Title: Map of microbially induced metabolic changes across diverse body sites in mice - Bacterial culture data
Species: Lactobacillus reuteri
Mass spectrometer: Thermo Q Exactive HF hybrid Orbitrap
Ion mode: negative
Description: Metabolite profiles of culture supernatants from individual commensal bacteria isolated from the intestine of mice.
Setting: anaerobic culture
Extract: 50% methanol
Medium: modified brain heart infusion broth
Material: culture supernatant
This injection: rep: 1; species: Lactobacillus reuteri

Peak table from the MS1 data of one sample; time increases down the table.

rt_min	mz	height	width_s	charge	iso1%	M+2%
6.74	291.940	4.4e4	5	-	-	-
6.74	410.719	3.7e4	8	-	-	-
6.74	354.758	3.6e4	12	-	-	-
6.74	522.598	3.1e4	10	-	-	-
6.74	84.009	2.4e4	14	-	-	-
6.74	493.949	2.2e4	8	-	-	-
6.74	340.781	2.0e4	10	-	-	-
6.74	310.000	2.0e4	4	-	-	-
6.74	439.985	2.0e4	9	-	-	-
6.74	392.748	1.9e4	13	-	-	-
6.74	358.003	1.8e4	5	-	-	-
6.74	279.987	1.6e4	4	-	-	-
6.74	368.734	1.5e4	9	-	-	-
6.74	92.935	1.5e4	9	-	-	-
6.74	176.888	1.5e4	15	-	-	-
6.74	694.476	1.5e4	5	-	-	-
6.74	177.912	1.4e4	7	-	-	-
6.74	511.920	1.3e4	10	-	-	-
6.74	428.690	1.3e4	6	-	-	-
6.75	92.944	1.1e5	8	-	-	-
6.75	94.942	7.1e4	8	-	-	-
6.75	162.877	5.6e4	5	-	-	-
6.75	560.588	4.0e4	9	-	-	-
6.75	162.800	3.7e4	5	-	-	-
6.75	160.803	3.5e4	5	-	-	-
6.75	350.763	3.5e4	13	-	-	-
6.75	224.026	2.9e4	5	-	-	-
6.75	454.700	2.8e4	10	-	-	-
6.75	248.032	2.4e4	5	-	-	-
6.75	215.867	2.4e4	7	-	-	-
6.75	286.139	2.1e4	5	-	-	-
6.75	419.155	1.9e4	3	-	-	-
6.75	217.864	1.9e4	6	-	-	-
6.75	164.874	1.8e4	5	-	-	-
6.75	398.739	1.7e4	9	-	-	-
6.75	324.911	1.7e4	4	-	-	-
6.75	368.032	1.2e4	6	-	-	-
6.76	160.879	5.8e4	5	-	-	-
6.76	300.045	3.7e4	7	-	-	-
6.76	183.847	3.0e4	6	-	-	-
6.76	204.042	2.9e4	5	-	-	-
6.76	336.095	2.8e4	3	-	-	-
6.76	321.078	2.5e4	17	-	-	-
6.76	185.844	2.2e4	5	-	-	-
6.76	341.145	2.1e4	4	-	-	-
6.76	238.841	1.8e4	12	-	-	-
6.76	633.322	1.8e4	12	-	-	-
6.76	692.479	1.4e4	8	-	-	-
6.76	525.246	1.4e4	5	-	-	-
6.76	96.939	1.2e4	7	-	-	-
6.77	279.108	8.1e4	6	1	16	-
6.77	338.784	5.6e4	14	-	-	-
6.77	300.118	5.1e4	5	-	-	-
6.77	489.269	2.6e4	7	-	-	-
6.77	456.698	1.6e4	10	-	-	-
6.77	377.121	1.3e4	2	-	-	-
6.78	468.677	2.1e4	11	-	-	-
6.79	396.742	3.1e4	11	-	-	-
6.79	393.189	1.4e4	4	-	-	-
6.79	495.202	1.3e4	8	-	-	-
6.80	120.927	6.4e4	19	-	-	-
6.80	366.178	4.5e4	5	-	-	-
6.80	452.703	2.9e4	10	-	-	-
6.80	402.777	1.8e4	15	-	-	-
6.80	290.927	1.7e4	4	-	-	-
6.80	368.175	1.5e4	3	-	-	-
6.80	470.764	1.2e4	6	-	-	-
6.81	280.825	1.1e5	15	-	-	-
6.81	336.787	9.2e4	14	-	-	-
6.81	315.035	9.0e4	4	1	8	26
6.81	330.202	8.5e4	6	1	19	-
6.81	302.834	7.5e4	9	-	-	-
6.81	334.790	6.0e4	14	-	-	-
6.81	344.818	5.0e4	9	-	-	-
6.81	453.192	5.0e4	4	1	23	33
6.81	296.799	4.4e4	14	-	-	-
6.81	337.017	3.3e4	6	-	-	-
6.81	360.792	2.4e4	9	-	-	-
6.81	364.786	1.8e4	8	-	-	-
6.81	235.108	1.8e4	6	-	-	-
6.81	164.909	1.8e4	16	-	-	-
6.81	292.924	1.4e4	3	-	-	-
6.81	450.706	1.4e4	9	-	-	-
6.81	478.706	1.4e4	9	-	-	-
6.81	388.160	1.3e4	5	-	-	-
6.82	172.867	1.2e5	12	-	-	-
6.82	417.216	9.1e4	6	1	17	-
6.82	128.877	8.9e4	8	-	-	-
6.82	419.205	7.0e4	4	1	22	41
6.82	304.831	6.8e4	10	-	-	-
6.82	222.867	6.5e4	16	-	-	-
6.82	112.963	6.0e4	5	-	-	-
6.82	346.815	5.8e4	9	-	-	-
6.82	404.774	3.1e4	6	-	-	-
6.82	232.896	3.0e4	9	-	-	-
6.82	279.058	2.5e4	5	-	-	-
6.82	325.064	2.3e4	7	-	-	-
6.82	501.142	2.0e4	4	-	-	-
6.82	397.244	2.0e4	21	-	-	-
6.82	394.975	1.7e4	6	-	-	-
6.82	357.213	1.7e4	4	-	-	-
6.82	372.993	1.6e4	5	-	-	-
6.82	406.771	1.6e4	12	-	-	-
6.82	472.761	1.5e4	8	-	-	-
6.82	418.751	1.5e4	8	-	-	-
6.82	328.837	1.3e4	12	-	-	-
6.82	130.874	1.3e4	9	-	-	-
6.82	464.729	1.2e4	8	-	-	-
6.83	162.912	1.1e5	13	-	-	-
6.83	441.186	9.6e4	5	1	24	28
6.83	257.956	9.0e4	4	-	-	-
6.83	290.854	6.8e4	9	-	-	-
6.83	348.812	3.1e4	9	-	-	-
6.83	94.942	2.9e4	4	-	-	-
6.83	414.803	2.9e4	7	-	-	-
6.83	412.806	2.8e4	7	-	-	-
6.83	358.841	2.4e4	9	-	-	-
6.83	462.732	1.9e4	8	-	-	-
6.83	324.019	1.5e4	9	-	-	-
6.83	318.808	1.4e4	9	-	-	-
6.83	559.100	1.2e4	3	-	-	-
6.84	265.987	1.1e5	8	-	-	-
6.84	188.045	8.8e4	4	-	-	-
6.84	217.047	4.7e4	5	-	-	-
6.84	370.821	3.4e4	9	-	-	-
6.84	499.145	2.7e4	5	-	-	-
6.84	190.042	2.6e4	5	-	-	-
6.84	556.311	2.5e4	11	-	-	-
6.84	306.828	2.1e4	14	-	-	-
6.84	509.173	1.9e4	6	-	-	-
6.84	174.864	1.9e4	16	-	-	-
6.84	488.735	1.8e4	9	-	-	-
6.84	74.962	1.6e4	9	-	-	-
6.84	322.152	1.5e4	5	-	-	-
6.84	519.202	1.5e4	6	-	-	-
6.84	347.045	1.4e4	8	-	-	-
6.84	498.764	1.3e4	6	-	-	-
6.84	219.044	1.3e4	12	-	-	-
6.85	529.283	8.4e4	4	-	-	-
6.85	356.844	7.1e4	7	-	-	-
6.85	451.215	7.1e4	5	1	23	-
6.85	354.847	6.8e4	8	-	-	-
6.85	364.197	6.5e4	2	-	-	-
6.85	314.860	6.2e4	9	-	-	-
6.85	424.831	4.4e4	6	-	-	-
6.85	103.960	4.3e4	19	-	-	-
6.85	310.149	4.0e4	2	-	-	-
6.85	246.872	3.9e4	12	-	-	-
6.85	372.818	3.4e4	8	-	-	-
6.85	267.984	3.1e4	9	-	-	-
6.85	293.149	2.9e4	6	-	-	-
6.85	102.976	2.8e4	8	-	-	-
6.85	300.883	2.7e4	9	-	-	-
6.85	170.079	2.0e4	2	-	-	-
6.85	482.790	2.0e4	6	-	-	-
6.85	416.800	1.8e4	8	-	-	-
6.85	104.961	1.7e4	17	-	-	-
6.85	428.779	1.5e4	8	-	-	-
6.85	517.184	1.4e4	12	-	-	-
6.85	422.745	1.3e4	9	-	-	-
6.86	181.071	1.1e5	4	-	-	-
6.86	283.162	9.9e4	3	-	-	-
6.86	312.863	8.8e4	8	-	-	-
6.86	146.982	4.8e4	9	-	-	-
6.86	422.834	3.7e4	7	-	-	-
6.86	382.847	3.5e4	8	-	-	-
6.86	157.870	2.8e4	3	-	-	-
6.86	430.776	2.6e4	7	-	-	-
6.86	440.805	2.4e4	7	-	-	-
6.86	227.076	2.3e4	3	-	-	-
6.86	179.055	2.1e4	7	-	-	-
6.86	492.819	1.9e4	6	-	-	-
6.86	105.957	1.8e4	9	-	-	-
6.87	155.009	9.4e4	3	-	-	-
6.87	111.020	8.9e4	4	-	-	-
6.87	112.963	7.1e4	4	-	-	-
6.87	227.139	5.2e4	21	-	-	-
6.87	586.239	4.5e4	8	-	-	-
6.87	296.064	3.0e4	8	-	-	-
6.87	438.808	2.5e4	7	-	-	-
6.87	490.821	2.2e4	5	-	-	-
6.87	415.200	1.8e4	17	-	-	-
6.87	148.979	1.7e4	8	-	-	-
6.87	212.967	1.6e4	3	-	-	-
6.87	480.793	1.4e4	6	-	-	-
6.87	302.161	1.3e4	3	-	-	-
6.87	484.787	1.2e4	4	-	-	-
6.89	366.873	6.9e4	8	-	-	-
6.89	388.062	4.8e4	14	-	-	-
6.89	380.850	4.7e4	8	-	-	-
6.89	169.069	2.8e4	23	-	-	-
6.89	92.920	1.8e4	9	-	-	-
6.89	159.869	1.8e4	3	-	-	-
6.89	456.049	1.7e4	11	-	-	-
6.89	390.059	1.6e4	10	-	-	-
6.89	588.236	1.6e4	8	-	-	-
6.89	508.792	1.4e4	8	-	-	-
6.90	364.876	1.1e5	8	-	-	-
6.90	432.863	5.7e4	7	-	-	-
6.90	434.860	3.5e4	7	-	-	-
